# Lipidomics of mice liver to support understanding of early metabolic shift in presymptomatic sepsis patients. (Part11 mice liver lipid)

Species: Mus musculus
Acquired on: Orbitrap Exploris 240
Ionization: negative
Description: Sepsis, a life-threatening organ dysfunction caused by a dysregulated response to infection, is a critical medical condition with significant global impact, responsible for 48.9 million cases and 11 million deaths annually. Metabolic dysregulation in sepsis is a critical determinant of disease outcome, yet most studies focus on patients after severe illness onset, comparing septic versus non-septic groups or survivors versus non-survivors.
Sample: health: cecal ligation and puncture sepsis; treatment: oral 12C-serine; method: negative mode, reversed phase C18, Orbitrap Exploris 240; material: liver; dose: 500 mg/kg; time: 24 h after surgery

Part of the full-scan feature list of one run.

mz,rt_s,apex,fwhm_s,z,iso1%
901.525,625,2.6e5,11,-,-
421.226,625,2.6e5,15,1,34
743.139,625,1.6e5,9,-,-
913.480,625,1.6e5,14,-,-
744.139,625,1.5e5,7,1,66
979.501,625,1.1e5,12,-,-
203.074,625,1.1e5,15,-,-
291.200,625,9.6e4,12,-,-
944.440,625,6.8e4,14,-,-
983.462,625,6.5e4,14,-,-
203.087,626,1.9e5,16,-,-
942.566,626,1.5e5,12,1,63
888.469,626,1.2e5,13,-,-
1048.444,626,1.2e5,18,1,79
915.474,626,1.2e5,13,-,-
202.073,626,5.1e4,7,-,-
949.512,626,1.4e5,14,-,-
955.459,626,1.4e5,16,-,-
919.495,626,1.3e5,18,-,-
830.541,626,1.1e5,14,-,-
277.184,626,1.0e5,15,-,-
265.148,626,8.0e4,21,-,-
227.493,626,5.5e4,13,-,-
870.489,626,5.1e4,14,-,-
957.465,627,1.8e5,12,1,70
982.462,627,1.4e5,16,-,-
866.462,627,1.2e5,10,-,-
1021.457,627,1.0e5,8,-,-
922.461,627,9.5e4,12,1,62
1031.248,627,9.2e4,8,-,-
1125.167,627,8.1e4,10,1,74
297.047,627,6.2e4,8,-,-
902.457,627,5.8e4,14,-,-
901.436,627,5.7e4,10,-,-
826.495,628,2.7e5,16,-,-
978.496,628,2.2e5,11,-,-
492.362,628,1.5e5,10,-,-
948.456,628,1.4e5,16,-,-
981.465,628,1.3e5,18,-,-
201.071,628,1.1e5,12,-,-
927.380,628,7.5e4,9,-,-
929.377,628,7.4e4,9,-,-
1084.416,628,7.4e4,18,-,-
840.470,628,6.8e4,16,-,-
917.471,628,6.2e4,11,-,-
1041.426,628,5.7e4,11,-,-
889.470,628,5.6e4,16,-,-
312.172,628,5.6e4,16,-,-
240.059,628,5.6e4,10,-,-
1093.238,628,5.5e4,12,-,-
897.443,628,5.4e4,8,-,-
970.501,628,2.5e5,17,1,75
829.535,628,2.5e5,13,-,-
343.995,628,2.0e5,16,-,-
1017.223,628,1.7e5,10,1,71
1043.242,628,1.4e5,12,1,98
387.097,628,1.2e5,7,-,-
894.485,628,1.0e5,16,-,-
293.178,628,7.5e4,14,-,-
581.526,628,7.2e4,16,-,-
1155.410,628,7.1e4,18,-,-
1088.428,628,6.8e4,16,-,-
326.188,628,6.2e4,28,-,-
926.500,628,5.8e4,9,-,-
297.153,629,1.4e5,32,-,-
908.468,629,1.3e5,16,-,-
1016.427,629,7.4e4,18,-,-
1017.497,629,7.2e4,15,-,-
1023.450,629,7.1e4,18,-,-
1110.417,629,7.1e4,18,1,51
883.520,629,6.3e4,6,-,-
867.465,629,6.1e4,10,-,-
305.216,629,5.4e4,13,-,-
980.456,630,1.7e5,16,-,-
920.461,630,1.2e5,12,1,66
997.503,630,1.1e5,12,-,-
344.135,630,9.6e4,12,-,-
449.312,630,8.9e4,14,-,-
949.459,630,8.2e4,14,-,-
1042.428,630,7.8e4,15,-,-
1038.488,630,7.0e4,17,-,-
1094.240,630,6.0e4,12,-,-
227.496,630,5.3e4,13,-,-
1030.472,630,5.0e4,18,-,-
914.473,630,2.1e5,14,-,-
948.508,630,2.1e5,16,-,-
1015.223,630,1.5e5,9,1,79
1097.217,630,1.2e5,17,-,-
916.469,630,1.1e5,13,-,-
924.457,630,7.1e4,14,-,-
967.492,630,5.4e4,8,-,-
353.200,630,5.0e4,16,-,-
918.487,631,2.2e5,16,-,-
231.932,631,2.2e5,15,-,-
954.458,631,2.1e5,17,-,-
1042.243,631,1.5e5,10,-,-
744.546,631,1.4e5,15,-,-
986.473,631,1.1e5,18,-,-
1028.462,631,1.0e5,18,-,-
1019.220,631,8.5e4,9,1,77
1079.467,631,6.7e4,18,-,-
1032.408,631,5.8e4,16,-,-
752.462,631,5.0e4,9,-,-
970.438,632,1.2e5,17,-,-
1156.414,632,9.7e4,16,-,-
872.493,632,8.0e4,9,-,-
1044.435,632,6.9e4,17,-,-
1116.140,632,5.7e4,14,-,-
831.545,632,5.1e4,9,-,-
904.520,632,1.7e5,16,-,-
1010.477,632,1.3e5,15,1,58
878.516,632,6.5e4,6,-,-
1224.398,632,6.2e4,12,-,-
747.484,632,5.5e4,7,-,-
1153.406,632,5.1e4,5,-,-
1095.445,633,1.5e5,18,-,-
987.481,633,6.9e4,16,-,-
1100.392,633,5.8e4,7,-,-
961.480,633,5.1e4,4,-,-
1095.218,634,1.5e5,14,1,101
893.489,634,9.7e4,18,-,-
956.455,634,9.7e4,16,-,-
971.442,634,9.0e4,17,-,-
909.472,634,8.7e4,17,1,50
1064.489,634,7.0e4,17,-,-
1050.447,634,5.4e4,12,-,-
1106.410,634,5.3e4,9,-,-
1114.139,634,5.3e4,6,1,87
467.189,634,5.1e4,10,-,-
1100.460,634,1.5e5,18,-,-
512.166,634,1.3e5,8,-,-
810.525,634,1.2e5,11,1,46
1098.217,634,9.4e4,10,-,-
1292.387,634,5.8e4,9,-,-
348.984,634,5.8e4,10,-,-
1002.455,634,5.0e4,20,-,-
504.135,635,1.5e5,11,-,-
1162.431,635,1.3e5,20,-,-
990.500,635,9.0e4,9,1,63
347.020,635,6.8e4,9,-,-
1116.432,635,6.6e4,20,-,-
300.013,635,6.5e4,7,-,-
1090.435,635,6.4e4,8,1,54
1024.444,635,5.2e4,7,-,-
502.138,635,2.0e5,11,-,-
228.960,635,2.0e5,48,-,-
1022.448,635,1.0e5,19,-,-
940.482,635,5.9e4,10,-,-
507.294,635,5.8e4,8,-,-
310.905,635,5.5e4,11,-,-
1230.418,635,5.4e4,10,1,68
241.946,636,6.0e4,10,-,-
496.103,636,5.0e4,12,-,-
860.541,637,2.2e5,9,1,59
652.513,637,1.3e5,7,1,42
922.513,637,1.3e5,9,1,57
585.529,638,8.7e4,11,-,-
574.497,639,1.2e5,11,1,36
601.516,639,8.3e4,12,1,44
221.889,639,5.6e4,17,-,-
584.526,640,2.1e5,12,-,-
200.859,642,6.5e4,3,-,-
804.558,645,5.7e4,10,-,-
868.606,646,5.9e4,15,1,63
799.347,649,1.1e5,12,1,53
274.960,650,9.4e4,19,-,-
1025.453,650,6.1e4,12,-,-
780.337,651,2.3e5,11,1,40
706.515,651,2.1e5,9,1,28
787.373,651,1.5e5,11,-,-
1076.459,651,1.1e5,13,-,-
789.370,651,1.0e5,11,-,-
695.484,651,9.0e4,8,1,52
822.484,651,7.9e4,11,1,30
565.281,651,7.7e4,34,1,38
775.504,651,6.5e4,9,-,-
607.328,652,1.8e5,33,-,-
1138.430,652,1.2e5,11,-,-
828.514,652,6.7e4,12,-,-
1004.461,652,5.7e4,14,1,51
491.359,652,1.3e5,12,-,-
772.502,652,1.2e5,9,-,-
749.479,652,1.0e5,10,1,51
1001.452,652,8.3e4,11,-,-
947.442,652,5.1e4,13,1,74
788.367,653,2.4e5,12,-,-
856.523,653,1.7e5,11,-,-
764.581,653,1.4e5,13,1,55
704.515,653,1.2e5,9,-,-
881.609,653,1.1e5,11,-,-
931.459,653,7.5e4,11,-,-
796.397,653,6.8e4,9,1,47
924.457,653,6.6e4,11,-,-
790.367,653,6.5e4,11,-,-
1002.454,654,2.2e5,11,1,51
818.591,654,2.0e5,13,-,-
1070.442,654,1.9e5,12,1,51
826.500,654,1.8e5,12,-,-
722.502,654,1.4e5,9,-,-
894.487,654,1.1e5,13,1,62
868.485,654,1.1e5,11,1,59
956.457,654,9.8e4,12,1,73
203.087,654,9.0e4,12,-,-
827.455,654,8.7e4,9,-,-
1077.463,654,7.1e4,13,-,-
1014.423,654,6.5e4,12,-,-
318.023,654,6.4e4,15,-,-
1206.418,654,6.2e4,13,1,76
986.478,654,6.1e4,12,1,59
1060.415,654,5.8e4,11,-,-
936.472,654,5.2e4,11,1,56
1008.470,654,2.7e5,12,1,49
904.512,654,1.7e5,12,1,47
1486.086,654,1.6e5,8,1,82
821.481,654,1.5e5,11,-,-
925.597,654,1.3e5,13,1,37
924.508,654,1.1e5,10,-,-
946.438,654,1.1e5,11,-,-
987.567,654,8.4e4,11,-,-
888.469,654,7.5e4,11,-,-
962.472,654,6.8e4,12,1,56
864.465,654,5.2e4,9,-,-
203.074,654,5.1e4,12,-,-
880.606,655,2.0e5,12,-,-
862.486,655,2.0e5,12,1,44
946.501,655,1.8e5,11,1,52
876.521,655,1.1e5,9,-,-
846.577,655,8.9e4,11,1,58
211.949,655,7.7e4,11,-,-
884.468,655,7.2e4,11,1,63
890.471,655,7.0e4,13,1,61
495.244,655,6.8e4,16,-,-
1144.448,655,6.0e4,13,-,-
492.361,655,5.7e4,12,-,-
882.617,655,5.5e4,17,-,-
222.985,655,5.4e4,22,-,-
840.507,656,2.8e5,11,1,49
827.511,656,1.6e5,11,-,-
421.226,656,1.4e5,11,-,-
819.594,656,1.0e5,13,-,-
857.525,656,9.9e4,11,1,61
992.579,656,9.2e4,11,1,45
805.534,656,9.0e4,10,-,-
1054.550,656,8.9e4,11,1,53
972.499,656,8.6e4,12,-,-
1139.434,656,7.3e4,11,-,-
889.482,656,6.9e4,11,-,-
932.455,656,6.2e4,13,-,-
999.449,656,5.7e4,10,-,-
1034.474,656,5.6e4,11,-,-
467.189,656,5.4e4,14,-,-
1092.431,656,5.4e4,13,1,83
507.293,656,5.3e4,17,-,-
1132.411,656,5.1e4,12,-,-
1040.488,656,5.0e4,13,-,-
986.563,656,1.4e5,12,-,-
930.456,656,1.3e5,13,-,-
254.957,656,1.3e5,47,-,-
1488.090,656,7.9e4,9,-,-
925.511,656,6.0e4,11,1,61
231.932,657,2.5e5,9,-,-
241.946,657,2.0e5,3,-,-
231.918,657,2.0e5,3,-,-
261.892,657,1.9e5,35,-,-
227.894,657,1.9e5,5,-,-
512.166,657,1.6e5,13,1,27
271.921,657,1.4e5,12,-,-
263.889,657,1.3e5,38,-,-
313.968,657,1.2e5,3,-,-
307.937,657,1.1e5,3,-,-
887.466,657,9.3e4,11,-,-
252.927,657,9.1e4,3,-,-
929.471,657,8.7e4,9,-,-
219.892,657,7.6e4,129,-,-
933.462,657,7.3e4,3,-,-
503.140,657,6.9e4,21,-,-
361.889,657,6.6e4,9,-,-
522.195,657,6.5e4,10,-,-
246.965,657,6.3e4,32,-,-
231.871,657,6.3e4,16,-,-
367.906,657,5.4e4,14,-,-
626.252,657,5.3e4,14,-,-
1063.423,657,5.0e4,12,-,-
308.908,658,1.0e5,100,-,-
1024.445,658,8.3e4,12,-,-
998.447,658,8.1e4,13,-,-
212.946,658,5.9e4,15,-,-
954.499,658,5.5e4,9,-,-
608.331,658,7.6e4,23,-,-
300.013,658,5.4e4,5,-,-
223.840,659,8.4e4,54,-,-
535.288,659,5.3e4,34,-,-
255.822,661,1.6e5,157,-,-
257.819,661,1.6e5,154,-,-
204.974,661,1.5e5,150,-,-
259.816,661,6.6e4,25,-,-
342.051,661,5.1e4,99,-,-
836.541,662,7.5e4,12,-,-
200.859,664,9.1e4,5,-,-
352.854,664,5.3e4,5,-,-
790.596,665,1.7e5,16,1,46
844.606,671,1.3e5,18,-,-
868.606,673,1.5e5,13,1,52
804.552,673,1.3e5,12,1,58
845.610,673,6.7e4,16,1,28
776.557,678,8.3e4,29,1,52
200.859,689,9.7e4,6,-,-
225.798,689,6.4e4,4,-,-
244.895,690,5.5e4,62,-,-
218.817,691,8.8e4,58,-,-
220.814,691,7.4e4,66,-,-
352.854,691,6.6e4,4,-,-
800.340,692,7.8e4,11,-,-
802.338,694,7.6e4,11,-,-
378.858,700,6.1e4,136,-,-
845.610,701,1.6e5,15,1,30
700.528,701,7.0e4,12,1,46
912.594,702,5.1e4,12,-,-
209.834,703,1.2e5,85,-,-
228.846,703,8.7e4,89,-,-
230.843,703,5.8e4,93,-,-
836.542,705,1.3e5,11,1,47
966.499,706,5.5e4,11,-,-
242.898,707,8.1e4,66,-,-
898.513,707,7.6e4,12,1,56
828.354,707,5.2e4,14,-,-
826.356,709,5.4e4,15,-,-
883.625,713,6.2e4,14,-,-
221.889,713,6.1e4,27,-,-
200.859,713,1.3e5,5,-,-
818.531,714,7.0e4,14,1,58
882.622,715,1.2e5,13,-,-
200.859,719,1.9e5,4,-,-
898.633,719,6.7e4,11,-,-
352.854,719,6.0e4,9,-,-
906.622,719,6.2e4,16,-,-
959.601,719,6.1e4,13,1,57
871.616,721,6.7e4,14,-,-
303.939,722,8.8e4,74,-,-
299.866,722,6.6e4,129,-,-
777.563,722,5.1e4,12,-,-
200.859,723,1.3e5,4,-,-
897.631,723,1.1e5,11,-,-
848.542,723,7.1e4,11,1,56
756.555,723,6.0e4,14,-,-
776.559,725,9.4e4,14,-,-
204.957,725,5.2e4,176,-,-
686.572,727,7.5e4,11,-,-
278.908,727,6.0e4,148,-,-
806.592,729,1.9e5,14,1,57
365.884,729,5.3e4,27,-,-
288.936,731,2.5e5,180,-,-
570.846,733,1.5e5,138,-,-
200.859,733,2.7e5,3,-,-
352.854,733,7.2e4,3,-,-
586.820,737,5.7e4,63,-,-
248.900,738,1.3e5,169,1,14
456.862,739,6.4e4,138,-,-
225.897,740,1.7e5,3,-,-
352.854,740,1.5e5,4,-,-
239.949,740,1.3e5,3,-,-
225.799,740,7.4e4,7,-,-
227.796,740,5.8e4,5,-,-
310.870,745,7.1e4,151,-,-
297.869,745,6.4e4,130,-,-
726.325,747,9.8e4,11,1,41
727.458,747,5.0e4,10,1,50
294.885,749,1.5e5,141,-,-
434.872,749,1.2e5,155,-,-
968.580,750,1.1e5,14,-,-
726.544,750,7.3e4,11,-,-
776.341,750,5.6e4,13,-,-
857.665,751,7.8e4,13,-,-
923.646,751,6.9e4,12,-,-
1098.540,751,6.9e4,15,1,40
1030.551,752,1.1e5,15,1,54
822.578,752,8.9e4,16,1,58
962.564,752,1.4e5,15,1,54
756.554,752,1.3e5,12,-,-
231.918,753,9.3e4,25,-,-
352.854,753,8.7e4,3,-,-
778.338,753,6.3e4,11,-,-
884.569,753,5.6e4,16,1,62
969.585,754,5.6e4,13,-,-
829.643,754,1.4e5,16,-,-
890.565,754,5.1e4,15,-,-
757.558,756,5.8e4,11,-,-
830.647,756,9.1e4,15,1,30
296.882,756,5.5e4,134,-,-
554.869,756,5.4e4,140,-,-
200.859,758,1.1e5,7,-,-
305.917,762,5.1e4,154,-,-
352.854,764,5.6e4,5,-,-
322.887,764,6.2e4,151,-,-
700.804,766,5.3e4,35,-,-
486.882,767,5.8e4,63,-,-
762.369,767,5.3e4,11,-,-
862.557,767,5.2e4,13,-,-
753.473,768,7.5e4,10,1,41
681.512,768,5.6e4,13,-,-
